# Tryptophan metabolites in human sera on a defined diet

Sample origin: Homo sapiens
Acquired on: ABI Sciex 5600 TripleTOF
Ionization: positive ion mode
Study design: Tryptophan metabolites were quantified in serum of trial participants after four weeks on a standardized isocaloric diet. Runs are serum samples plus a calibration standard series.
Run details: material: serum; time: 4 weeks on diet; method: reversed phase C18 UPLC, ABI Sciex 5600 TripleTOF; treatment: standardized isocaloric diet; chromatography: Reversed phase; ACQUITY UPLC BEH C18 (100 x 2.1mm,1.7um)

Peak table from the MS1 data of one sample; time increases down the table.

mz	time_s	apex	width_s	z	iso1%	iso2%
336.167	1102	1.6e2	18	-	-	-
398.808	1102	1.5e2	37	-	-	-
401.316	1102	1.5e2	23	-	-	-
273.195	1102	1.2e2	23	-	-	-
297.273	1102	1.2e2	16	-	-	-
325.363	1102	1.2e2	14	-	-	-
167.048	1102	1.2e2	14	-	-	-
315.210	1102	1.1e2	46	-	-	-
397.803	1102	1.1e2	14	-	-	-
313.308	1102	1.1e2	34	-	-	-
367.375	1102	1.0e2	23	-	-	-
437.390	1102	9.7e1	18	-	-	-
213.168	1102	9.7e1	23	-	-	-
399.317	1102	9.3e1	23	-	-	-
465.399	1102	8.6e1	25	-	-	-
253.206	1102	7.4e1	60	-	-	-
219.234	1102	7.4e1	18	-	-	-
283.202	1102	7.3e1	16	-	-	-
350.285	1102	5.6e1	30	-	-	-
166.111	1102	4.3e1	9	-	-	-
55.045	1104	2.7e2	34	-	-	-
391.377	1104	2.6e2	32	-	-	-
326.415	1104	5.6e1	28	-	-	-
51.013	1104	5.4e1	62	-	-	-
381.321	1104	4.7e1	39	-	-	-
209.099	1104	4.5e1	21	-	-	-
227.224	1104	4.2e1	32	-	-	-
74.065	1104	3.8e1	28	-	-	-
125.143	1106	5.3e2	9	-	-	-
165.143	1106	5.2e2	12	-	-	-
322.800	1106	5.1e2	11	-	-	-
193.178	1106	4.9e2	11	-	-	-
139.159	1106	4.7e2	9	-	-	-
179.160	1106	4.6e2	14	-	-	-
171.155	1106	4.6e2	9	-	-	-
97.108	1106	4.3e2	9	-	-	-
157.136	1106	4.3e2	12	-	-	-
322.299	1106	4.1e2	14	-	-	-
371.400	1106	4.1e2	62	-	-	-
169.138	1106	3.8e2	9	-	-	-
189.182	1106	3.8e2	9	-	-	-
221.248	1106	3.4e2	9	-	-	-
143.120	1106	3.1e2	12	-	-	-
380.298	1106	2.9e2	21	-	-	-
340.332	1106	2.7e2	11	-	-	-
221.213	1106	2.7e2	7	-	-	-
273.198	1106	2.4e2	25	-	-	-
151.124	1106	2.4e2	9	-	-	-
161.148	1106	2.3e2	11	-	-	-
153.142	1106	2.2e2	18	-	-	-
371.808	1106	2.2e2	30	3	79	-
205.107	1106	2.1e2	32	-	-	-
277.245	1106	2.0e2	14	-	-	-
165.179	1106	2.0e2	7	-	-	-
181.177	1106	2.0e2	9	-	-	-
378.870	1106	1.9e2	12	-	-	-
123.127	1106	1.8e2	14	-	-	-
155.119	1106	1.7e2	9	-	-	-
301.174	1106	1.7e2	25	-	-	-
125.103	1106	1.6e2	14	-	-	-
401.386	1106	1.6e2	16	-	-	-
149.146	1106	1.6e2	11	-	-	-
320.300	1106	1.5e2	18	-	-	-
109.110	1106	1.5e2	16	-	-	-
251.227	1106	1.4e2	14	-	-	-
139.123	1106	1.4e2	23	-	-	-
135.129	1106	1.3e2	16	-	-	-
275.191	1106	1.2e2	30	-	-	-
258.127	1106	1.2e2	21	-	-	-
205.215	1106	1.2e2	14	-	-	-
447.396	1106	1.1e2	16	-	-	-
121.111	1106	1.1e2	16	-	-	-
309.236	1106	8.6e1	16	-	-	-
164.159	1106	8.3e1	46	-	-	-
387.226	1106	6.4e1	25	-	-	-
141.103	1106	5.8e1	28	-	-	-
137.109	1106	5.7e1	41	-	-	-
107.094	1106	5.6e1	28	-	-	-
339.328	1109	5.5e2	14	-	-	-
207.195	1109	3.8e2	14	-	-	-
183.156	1109	3.7e2	9	-	-	-
167.158	1109	2.5e2	9	-	-	-
319.229	1109	2.5e2	14	-	-	-
175.165	1109	2.4e2	11	-	-	-
441.348	1109	2.2e2	60	-	-	-
150.141	1109	2.0e2	39	-	-	-
163.164	1109	1.9e2	11	-	-	-
123.109	1109	1.5e2	60	-	-	-
95.093	1109	1.4e2	23	-	-	-
147.129	1109	1.3e2	9	-	-	-
133.113	1109	1.0e2	9	-	-	-
367.342	1109	9.9e1	32	-	-	-
119.096	1109	9.2e1	14	-	-	-
203.199	1109	9.1e1	18	-	-	-
81.075	1109	9.0e1	34	-	-	-
340.203	1109	8.9e1	14	-	-	-
336.163	1109	5.2e1	18	-	-	-
407.894	1109	5.0e1	18	-	-	-
52.009	1109	4.6e1	18	-	-	-
366.414	1111	4.3e2	41	-	-	-
487.415	1111	1.7e2	14	-	-	-
341.338	1111	1.2e2	14	-	-	-
405.375	1111	1.1e2	30	-	-	-
295.182	1111	8.3e1	30	-	-	-
395.375	1111	7.7e1	37	-	-	-
363.116	1111	5.9e1	18	-	-	-
311.181	1113	7.3e1	23	-	-	-
92.044	1113	6.4e1	64	-	-	-
108.089	1116	4.0e2	106	-	-	-
442.349	1116	1.0e2	30	-	-	-
296.326	1116	8.8e1	18	-	-	-
124.097	1118	5.4e2	85	-	-	-
398.887	1118	2.9e2	55	-	-	-
165.106	1118	1.8e2	76	-	-	-
367.417	1118	1.5e2	32	-	-	-
467.415	1118	1.0e2	16	-	-	-
407.389	1118	8.4e1	39	-	-	-
385.223	1118	6.0e1	16	-	-	-
229.164	1118	5.8e1	16	-	-	-
277.210	1118	5.0e1	23	-	-	-
88.118	1118	4.4e1	32	-	-	-
53.016	1122	3.0e2	108	-	-	-
136.124	1122	1.7e2	83	-	-	-
126.972	1122	1.2e2	67	-	-	-
489.411	1122	8.1e1	28	-	-	-
399.385	1127	1.1e2	18	-	-	-
430.427	1129	3.7e2	69	-	-	-
495.462	1129	1.7e2	46	-	-	-
473.404	1129	1.1e2	23	-	-	-
262.181	1129	4.2e1	18	-	-	-
446.416	1129	3.8e1	16	-	-	-
328.357	1132	7.8e1	9	-	-	-
381.396	1132	5.5e1	14	-	-	-
234.114	1132	4.8e1	16	-	-	-
395.431	1132	4.5e1	18	-	-	-
226.973	1132	4.1e1	9	-	-	-
143.119	1132	4.0e1	23	-	-	-
282.284	1134	1.0e2	14	-	-	-
339.383	1134	8.5e1	16	-	-	-
471.394	1134	5.8e1	14	-	-	-
280.193	1136	8.0e1	30	-	-	-
390.810	1136	7.8e1	30	-	-	-
418.344	1136	6.6e1	23	-	-	-
218.130	1136	6.3e1	21	-	-	-
327.113	1136	5.8e1	23	-	-	-
355.326	1136	4.6e1	37	-	-	-
467.427	1136	4.6e1	11	-	-	-
158.099	1136	3.5e1	18	-	-	-
475.430	1139	1.1e2	18	-	-	-
437.404	1139	8.9e1	14	-	-	-
445.416	1139	8.6e1	14	-	-	-
123.092	1139	5.3e1	32	-	-	-
325.238	1139	5.1e1	28	-	-	-
67.033	1141	4.7e2	14	-	-	-
403.822	1141	2.1e2	25	-	-	-
313.177	1141	9.0e1	32	-	-	-
215.147	1141	7.3e1	55	-	-	-
355.149	1141	6.0e1	41	-	-	-
194.138	1141	5.8e1	28	-	-	-
56.015	1141	5.0e1	51	-	-	-
410.809	1143	4.9e2	14	-	-	-
391.823	1143	4.3e2	18	-	-	-
357.844	1143	4.2e2	21	-	-	-
343.822	1143	3.7e2	9	-	-	-
308.329	1143	3.4e2	16	-	-	-
262.281	1143	3.4e2	16	-	-	-
404.327	1143	3.3e2	12	-	-	-
217.127	1143	3.2e2	37	-	-	-
397.800	1143	3.2e2	12	2	46	-
409.803	1143	3.1e2	12	2	47	-
419.362	1143	2.8e2	23	1	43	-
319.227	1143	2.7e2	14	-	-	-
425.833	1143	2.6e2	14	-	-	-
327.245	1143	2.6e2	14	-	-	-
372.361	1143	2.5e2	14	-	-	-
371.143	1143	2.4e2	34	-	-	-
341.131	1143	2.4e2	9	-	-	-
398.888	1143	2.3e2	21	-	-	-
235.192	1143	2.3e2	16	-	-	-
256.290	1143	2.2e2	14	-	-	-
219.196	1143	2.2e2	14	-	-	-
339.220	1143	2.2e2	9	-	-	-
378.369	1143	2.0e2	18	-	-	-
372.145	1143	2.0e2	14	-	-	-
355.108	1143	1.9e2	14	-	-	-
273.197	1143	1.8e2	14	-	-	-
383.337	1143	1.8e2	62	-	-	-
279.297	1143	1.7e2	12	-	-	-
300.176	1143	1.7e2	16	-	-	-
362.308	1143	1.6e2	14	-	-	-
167.086	1143	1.5e2	14	-	-	-
297.310	1143	1.5e2	21	-	-	-
422.810	1143	1.5e2	16	-	-	-
329.308	1143	1.4e2	34	-	-	-
113.141	1143	1.4e2	12	-	-	-
316.252	1143	1.4e2	9	-	-	-
413.829	1143	1.4e2	23	-	-	-
449.413	1143	1.4e2	34	-	-	-
234.117	1143	1.4e2	14	-	-	-
428.335	1143	1.1e2	9	-	-	-
